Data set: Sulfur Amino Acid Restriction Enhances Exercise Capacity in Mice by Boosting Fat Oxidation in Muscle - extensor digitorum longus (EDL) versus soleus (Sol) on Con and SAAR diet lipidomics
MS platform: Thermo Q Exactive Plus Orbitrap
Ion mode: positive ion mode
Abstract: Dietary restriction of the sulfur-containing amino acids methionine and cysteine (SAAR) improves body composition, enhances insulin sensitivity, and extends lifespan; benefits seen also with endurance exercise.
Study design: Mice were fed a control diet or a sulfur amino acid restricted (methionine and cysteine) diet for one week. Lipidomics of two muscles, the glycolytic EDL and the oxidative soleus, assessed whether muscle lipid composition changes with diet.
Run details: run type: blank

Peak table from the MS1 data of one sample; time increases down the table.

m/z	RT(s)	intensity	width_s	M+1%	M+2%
684.395	1239	7.3e4	25	-	-
764.705	1239	6.8e4	18	-	-
484.383	1239	6.0e4	22	-	-
622.648	1241	9.0e4	15	-	-
378.217	1241	6.0e4	11	-	-
660.352	1243	8.4e4	74	-	-
528.410	1243	6.9e4	13	-	-
807.724	1243	5.7e4	15	-	-
922.878	1244	1.1e5	10	-	-
948.893	1246	8.8e4	10	-	-
916.831	1246	8.1e4	8	-	-
508.347	1246	5.9e4	17	-	-
266.283	1247	6.2e4	15	-	-
960.894	1248	5.7e4	11	-	-
432.280	1250	7.3e4	17	-	-
378.198	1250	6.6e4	32	-	-
974.910	1250	6.1e4	7	-	-
495.273	1251	6.6e4	11	-	-
768.782	1253	6.6e4	7	-	-
492.316	1253	6.6e4	25	-	-
